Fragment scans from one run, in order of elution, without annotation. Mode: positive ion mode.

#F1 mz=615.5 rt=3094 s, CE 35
259.2 50
333.2 59
335.3 103
337.4 123
449.5 49
477.6 54
491.5 74
501.6 62
503.5 146
505.4 136
517.4 122
523.6 267
524.7 73
531.5 140
541.7 215
542.6 57
545.6 52
557.6 64
559.6 77
579.8 51
597.4 999
598.5 296

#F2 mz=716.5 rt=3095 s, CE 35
573.5 80
575.5 999
576.5 320

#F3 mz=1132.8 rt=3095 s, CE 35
1043.4 57
1101.5 999
1102.5 40

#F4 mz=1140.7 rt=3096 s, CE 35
1010.6 49
1081.6 999
1082.6 581
1083.6 248
1084.7 56
1121.7 445
1122.7 211
1123.7 94

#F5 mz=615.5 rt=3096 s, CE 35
261.3 59
311.3 61
315.4 90
335.2 94
337.3 125
339.5 92
371.5 58
435.3 58
489.6 57
491.5 72
503.4 109
505.6 149
506.5 64
517.5 198
523.5 331
524.5 140
541.5 232
542.6 91
545.5 96
559.6 58
597.5 999
598.5 327

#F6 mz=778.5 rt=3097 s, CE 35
235.4 155
371.6 76
390.4 87
405.3 114
446.1 106
461.4 83
518.3 71
599.4 79
615.6 651
616.7 145
627.9 75
629.4 73
664.5 99
699.5 106
705.5 79
706.7 158
711.7 105
723.6 127
741.5 165
759.3 999
760.1 147
760.7 161

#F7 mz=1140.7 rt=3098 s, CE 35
1010.7 56
1053.7 49
1081.7 999
1082.7 646
1083.7 226
1084.7 52
1121.7 423
1122.7 220
1123.6 92

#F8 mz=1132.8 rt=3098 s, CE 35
1101.5 999

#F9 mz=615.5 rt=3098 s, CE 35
261.3 55
335.3 94
337.4 137
339.4 53
351.4 52
429.4 53
489.4 54
491.5 92
503.6 85
505.6 115
513.4 50
517.5 77
523.5 308
524.5 88
531.7 110
541.5 131
542.5 81
545.5 57
559.6 61
560.5 53
597.5 999
598.6 269

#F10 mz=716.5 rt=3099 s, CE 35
573.6 80
575.5 999
576.6 329

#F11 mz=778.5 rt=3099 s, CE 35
265.4 109
342.1 126
406.5 118
419.3 141
570.6 150
607.5 133
614.0 97
615.5 389
616.7 437
627.4 93
629.6 132
636.1 132
665.6 249
667.4 100
687.6 94
700.3 163
724.6 251
741.5 514
742.3 183
758.4 176
759.5 999
760.3 415

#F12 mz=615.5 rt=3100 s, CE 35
241.5 42
317.3 50
335.3 102
337.3 130
399.4 47
435.5 44
475.4 42
491.3 80
503.5 121
505.5 139
506.6 46
517.5 73
523.5 205
524.6 93
531.5 72
541.5 144
542.4 81
545.6 42
560.2 54
579.5 52
597.5 999
598.5 356

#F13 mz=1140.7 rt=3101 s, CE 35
1010.5 43
1081.6 999
1082.6 536
1083.7 207
1084.8 61
1121.7 328
1122.7 197
1123.7 80

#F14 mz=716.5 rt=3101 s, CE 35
573.6 100
575.5 999
576.5 351

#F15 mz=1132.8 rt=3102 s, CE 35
1043.5 51
1101.5 999

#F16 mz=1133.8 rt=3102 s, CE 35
1101.5 999
1102.5 478

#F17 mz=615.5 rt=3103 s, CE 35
227.3 55
317.5 71
335.3 98
337.4 81
339.5 65
399.4 47
403.6 61
473.4 52
489.4 43
491.5 105
503.5 123
505.5 106
517.5 93
523.5 365
524.5 77
531.6 79
541.5 235
542.3 54
545.5 66
559.7 52
597.5 999
598.6 326

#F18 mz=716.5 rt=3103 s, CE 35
573.7 98
575.5 999
576.5 387

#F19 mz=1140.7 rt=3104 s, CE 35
1010.6 64
1081.7 999
1082.7 604
1083.7 251
1084.9 44
1121.7 389
1122.6 194
1123.7 87
1124.8 44

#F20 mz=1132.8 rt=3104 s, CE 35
665.3 40
1101.5 999
1102.4 44

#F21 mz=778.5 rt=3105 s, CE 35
317.7 73
378.7 73
405.4 129
463.4 81
481.4 100
500.5 90
613.6 86
615.7 646
616.6 268
642.2 72
649.5 91
666.9 62
681.6 207
700.4 73
705.6 104
723.5 118
724.7 193
741.1 93
741.7 135
742.6 121
759.3 999
760.5 219

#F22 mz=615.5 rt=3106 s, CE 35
315.5 63
333.4 56
335.4 56
337.4 123
339.5 76
461.3 55
485.7 93
489.4 93
491.4 55
503.5 128
505.5 120
506.5 64
517.4 107
523.6 324
524.6 133
531.5 129
541.6 169
545.5 59
557.6 58
559.5 77
597.5 999
598.6 412

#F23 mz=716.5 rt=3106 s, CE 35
573.5 73
575.5 999
576.6 393
698.5 64

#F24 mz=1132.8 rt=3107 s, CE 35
1101.5 999

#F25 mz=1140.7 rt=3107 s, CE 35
1081.6 999
1082.6 542
1083.7 228
1084.6 79
1121.7 327
1122.7 233
1123.8 115

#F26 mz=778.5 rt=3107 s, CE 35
295.1 58
405.2 206
443.5 57
449.3 55
479.6 101
500.3 99
504.3 58
517.9 77
519.2 71
581.3 57
615.6 714
616.4 200
692.4 64
697.7 64
699.2 90
701.9 93
723.6 268
736.9 61
741.6 333
742.5 77
759.4 999
760.6 254

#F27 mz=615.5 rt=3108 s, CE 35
261.3 77
335.4 92
337.4 150
449.4 54
461.3 50
471.6 50
473.4 56
487.5 52
489.5 58
491.6 89
503.5 94
505.6 104
517.3 99
523.5 302
524.6 94
531.4 105
541.6 243
542.6 86
545.5 58
559.6 58
597.6 999
598.7 398

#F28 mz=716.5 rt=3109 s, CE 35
573.5 91
575.5 999
576.6 371

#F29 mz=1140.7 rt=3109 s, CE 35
1010.6 43
1081.6 999
1082.7 732
1083.7 298
1084.7 76
1111.7 46
1121.7 531
1122.7 228
1123.7 104

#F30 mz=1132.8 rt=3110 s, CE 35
1043.5 51
1101.4 999
1102.4 49

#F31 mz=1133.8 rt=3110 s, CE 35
1101.4 999
1102.6 427

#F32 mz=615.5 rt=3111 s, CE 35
261.3 55
333.4 69
335.4 79
337.3 100
357.4 52
385.5 62
489.6 55
491.4 50
503.4 122
505.1 121
517.6 79
523.5 356
524.7 74
531.5 82
541.4 150
542.6 80
545.4 75
557.3 54
559.6 52
579.6 54
597.5 999
598.6 345

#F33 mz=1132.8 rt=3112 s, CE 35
1101.5 999

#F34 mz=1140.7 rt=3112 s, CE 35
1053.5 44
1081.7 999
1082.7 527
1083.6 198
1084.6 50
1121.6 337
1122.7 195
1123.7 79

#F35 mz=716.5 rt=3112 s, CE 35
573.5 63
574.8 115
575.5 999
576.5 350

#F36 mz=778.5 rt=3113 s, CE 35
231.0 66
241.4 64
405.4 73
453.2 79
481.4 83
497.8 64
500.3 101
506.6 64
575.6 102
597.6 61
615.6 307
616.7 77
660.1 63
672.0 75
673.9 60
699.5 131
723.2 102
724.2 225
741.6 390
742.7 90
759.3 999
760.5 317

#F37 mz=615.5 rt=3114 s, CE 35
301.4 51
311.3 68
333.4 54
335.4 45
337.3 92
431.4 61
475.4 46
489.6 51
491.6 69
503.4 112
505.5 96
517.5 76
523.4 274
524.5 55
531.6 108
541.5 175
542.4 60
545.7 58
559.5 50
579.5 45
597.5 999
598.6 285

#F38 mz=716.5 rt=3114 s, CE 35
573.5 64
575.5 999
576.6 319
698.5 59

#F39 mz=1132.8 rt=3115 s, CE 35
1043.5 51
1101.5 999
1102.5 46

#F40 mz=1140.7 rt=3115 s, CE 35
1010.6 43
1081.6 999
1082.7 457
1083.7 188
1084.7 42
1121.7 345
1122.7 198
1123.6 100

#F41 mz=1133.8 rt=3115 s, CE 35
1043.4 46
1101.5 999
1102.5 494

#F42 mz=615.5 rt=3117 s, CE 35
317.3 46
333.4 54
335.1 132
337.5 140
339.3 45
379.4 49
399.3 51
475.5 72
491.4 92
503.6 86
505.5 99
506.6 50
517.5 75
523.5 319
524.6 84
531.5 123
541.5 228
542.4 60
545.5 93
559.2 88
597.5 999
598.5 260

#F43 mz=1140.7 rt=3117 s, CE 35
1010.5 45
1081.6 999
1082.7 537
1083.7 239
1084.8 47
1121.7 413
1122.6 195
1123.7 87

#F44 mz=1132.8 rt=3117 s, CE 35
1043.6 57
1101.4 999

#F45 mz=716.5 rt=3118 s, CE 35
573.4 73
575.5 999
576.6 328
698.5 54

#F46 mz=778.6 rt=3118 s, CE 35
269.1 102
310.2 185
337.6 119
367.4 134
445.8 87
461.3 149
500.6 115
562.7 88
596.5 120
615.7 249
616.4 88
633.8 112
665.3 97
681.8 103
699.2 124
700.6 101
714.6 116
723.6 175
741.4 125
742.8 133
759.5 999
760.4 431

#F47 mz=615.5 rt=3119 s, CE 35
213.2 59
259.2 65
335.4 96
337.5 116
339.3 87
351.4 65
371.5 57
461.5 61
489.4 77
491.4 79
503.4 110
505.4 119
517.4 132
519.4 53
523.5 253
524.6 127
531.5 107
541.4 150
542.5 98
545.5 81
597.5 999
598.5 353

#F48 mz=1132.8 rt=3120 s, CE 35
1043.6 79
1100.8 58
1101.5 999

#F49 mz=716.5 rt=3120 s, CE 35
573.5 95
574.9 70
575.5 999
576.5 372
698.4 66

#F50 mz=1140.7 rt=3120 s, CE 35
1081.7 999
1082.7 570
1083.6 203
1084.7 59
1121.6 334
1122.7 195
1123.7 88

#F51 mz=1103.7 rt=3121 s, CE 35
339.3 70
485.3 117
486.3 97
536.3 44
607.4 90
632.4 81
647.4 195
648.3 98
665.3 999
666.4 356
667.4 93
834.3 58
859.5 46
891.7 70
892.5 130
893.5 66
1043.5 398
1044.5 184
1045.5 89
1083.6 216
1084.7 112
1085.6 58

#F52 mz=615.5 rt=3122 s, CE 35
255.4 59
261.4 81
317.4 54
333.6 65
335.4 62
337.4 108
339.4 56
435.4 79
475.5 54
489.4 82
491.4 125
503.5 83
505.4 141
513.6 49
523.4 270
524.3 121
531.4 75
541.6 194
545.5 52
579.6 49
597.5 999
598.6 267

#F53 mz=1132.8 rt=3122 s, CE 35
1101.5 999

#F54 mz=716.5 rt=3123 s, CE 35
573.5 106
575.5 999
576.6 379
698.3 64

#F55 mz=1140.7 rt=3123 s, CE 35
1010.5 57
1081.7 999
1082.7 543
1083.7 180
1084.7 62
1121.6 410
1122.7 223
1123.7 83

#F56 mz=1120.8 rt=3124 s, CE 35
486.3 43
647.5 56
648.5 59
665.4 349
666.3 465
667.3 62
860.7 44
892.4 89
893.3 190
894.6 42
956.8 82
1044.5 606
1045.6 86
1074.0 43
1084.7 241
1087.4 93
1088.9 42
1093.7 152
1094.8 110
1101.4 361
1102.5 999
1103.6 60

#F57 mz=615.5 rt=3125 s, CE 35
315.4 90
317.3 67
335.4 65
337.5 149
339.4 91
357.4 73
405.3 62
476.6 61
489.5 136
491.4 77
503.4 89
505.6 141
517.6 165
523.5 332
531.6 95
541.5 218
545.4 112
559.6 114
560.7 63
579.4 86
597.6 999
598.6 432

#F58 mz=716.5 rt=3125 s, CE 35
573.5 90
575.5 999
576.6 335
698.5 76

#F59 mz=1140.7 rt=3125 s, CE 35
1010.7 44
1081.7 999
1082.7 525
1083.7 220
1084.7 69
1121.7 406
1122.7 225
1123.8 91

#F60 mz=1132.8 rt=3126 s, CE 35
1043.6 49
1101.5 999
1102.4 44

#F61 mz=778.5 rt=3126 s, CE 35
235.4 127
338.4 155
341.2 117
370.9 174
479.3 219
548.1 139
587.4 169
605.8 187
615.4 999
616.6 233
629.8 303
648.6 158
656.2 120
671.6 160
681.7 241
685.7 117
723.5 512
741.4 465
742.5 285
759.0 854
759.7 742
760.4 522

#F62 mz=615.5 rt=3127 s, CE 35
261.4 57
287.4 45
335.2 69
337.4 48
339.3 77
385.6 54
417.2 81
431.2 55
489.4 72
491.3 98
503.5 130
505.4 70
517.5 74
519.4 49
523.6 271
524.6 86
541.5 186
542.4 60
559.6 94
579.9 44
597.5 999
598.6 276

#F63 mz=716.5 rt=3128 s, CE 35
573.4 111
574.9 118
575.6 999
576.5 445
698.3 80

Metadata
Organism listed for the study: Glycine max
Instrument: LTQ-FT (Thermo Fisher Scientific)
This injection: tissue: green seed; organism: Glycine max; cultivar: Koitozairai
Title: Comparison of seed metabolites among soybean varieties
Accession: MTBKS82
